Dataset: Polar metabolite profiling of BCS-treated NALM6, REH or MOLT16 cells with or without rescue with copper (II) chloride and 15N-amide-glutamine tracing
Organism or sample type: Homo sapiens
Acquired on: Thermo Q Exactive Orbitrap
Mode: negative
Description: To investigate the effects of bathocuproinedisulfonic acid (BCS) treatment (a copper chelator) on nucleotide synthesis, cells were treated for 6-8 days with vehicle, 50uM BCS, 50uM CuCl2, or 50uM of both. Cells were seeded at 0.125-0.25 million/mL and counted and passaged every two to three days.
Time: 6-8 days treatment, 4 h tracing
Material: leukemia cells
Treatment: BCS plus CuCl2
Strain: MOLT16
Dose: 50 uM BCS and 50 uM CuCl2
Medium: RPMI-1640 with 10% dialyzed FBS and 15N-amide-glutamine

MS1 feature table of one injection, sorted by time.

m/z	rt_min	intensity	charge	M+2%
282.021	11.10	7.9e5	-	-
507.983	11.10	7.5e5	1	-
289.116	11.10	3.0e5	-	-
307.068	11.10	2.5e5	-	-
587.980	11.10	2.3e5	1	-
228.985	11.10	2.1e5	-	-
426.982	11.10	2.1e5	-	-
549.941	11.10	2.0e5	-	-
574.091	11.10	1.7e5	-	-
74.001	11.10	1.6e5	-	-
230.001	11.10	1.6e5	-	-
713.503	11.10	1.5e5	-	-
365.073	11.10	1.4e5	-	-
264.976	11.10	1.4e5	-	-
367.487	11.12	1.2e6	2	-
350.042	11.12	4.2e5	-	-
351.038	11.13	1.6e6	-	-
379.033	11.13	1.4e6	1	-
134.049	11.13	1.4e6	-	-
279.053	11.13	1.2e6	1	14
291.084	11.13	8.1e5	-	-
332.063	11.13	6.3e5	1	-
78.959	11.13	5.9e5	-	-
647.006	11.13	5.5e5	1	-
95.980	11.13	4.5e5	-	-
105.759	11.13	3.6e5	-	-
378.037	11.13	3.6e5	-	-
156.014	11.13	3.2e5	-	-
757.964	11.13	2.8e5	-	-
273.026	11.13	2.5e5	-	-
161.028	11.13	2.4e5	-	-
331.495	11.13	2.1e5	-	-
146.019	11.13	1.7e5	-	-
293.486	11.13	1.7e5	-	-
311.470	11.13	1.7e5	-	-
534.971	11.15	8.4e5	-	-
393.906	11.15	1.7e5	-	-
416.041	11.15	6.8e5	1	-
135.039	11.15	5.8e5	-	-
121.031	11.15	4.8e5	-	-
89.007	11.15	3.7e5	-	-
571.091	11.15	3.5e5	-	-
135.015	11.15	3.4e5	-	-
207.095	11.15	3.4e5	-	-
135.019	11.15	2.9e5	-	-
582.077	11.15	2.2e5	-	-
593.074	11.15	2.0e5	-	-
213.079	11.15	1.9e5	-	-
282.463	11.15	1.8e5	-	-
307.024	11.15	1.4e5	-	-
278.057	11.18	3.1e5	-	-
138.039	11.18	1.7e5	-	-
364.073	11.20	5.5e5	-	-
303.036	11.20	4.1e5	-	-
423.250	11.20	3.2e5	1	-
319.044	11.20	2.9e5	-	-
402.996	11.20	2.8e5	-	-
135.049	11.20	2.8e5	-	-
422.788	11.20	2.6e5	-	-
346.057	11.20	2.4e5	-	-
266.052	11.20	1.9e5	-	-
234.063	11.20	1.7e5	-	-
965.986	11.20	1.6e5	-	-
380.065	11.23	3.8e5	1	-
176.021	11.23	2.6e5	-	-
261.073	11.23	2.3e5	-	-
117.021	11.25	1.3e6	-	-
72.993	11.25	4.9e5	-	-
422.795	11.25	2.5e5	-	-
104.036	11.25	2.3e5	-	-
424.056	11.25	1.7e5	-	-
439.023	11.25	1.5e5	-	-
309.047	11.27	2.2e5	-	-
335.074	11.30	8.0e5	1	-
459.002	11.30	5.2e5	-	-
363.038	11.30	4.7e5	1	-
155.002	11.30	3.9e5	-	-
71.014	11.30	2.7e5	-	-
148.035	11.30	1.4e5	-	-
177.005	11.32	2.1e5	-	-
333.058	11.32	1.6e5	-	-
76.012	11.32	1.5e5	-	-
228.997	11.35	1.2e6	1	-
317.016	11.35	3.5e5	-	-
352.042	11.35	2.3e5	-	-
357.971	11.35	2.0e5	-	-
267.036	11.35	1.5e5	-	-
168.014	11.35	1.5e5	-	-
372.004	11.37	2.4e5	-	-
197.978	11.37	1.5e5	-	-
88.988	11.40	2.2e6	-	-
201.053	11.40	1.1e6	1	-
112.990	11.40	3.3e5	-	-
423.257	11.40	1.6e5	-	-
143.000	11.42	2.8e5	-	-
341.073	11.44	7.2e5	1	6
261.949	11.45	1.5e6	1	9
98.967	11.45	1.9e5	-	-
114.021	11.45	1.6e5	-	-
438.996	11.47	1.7e5	1	-
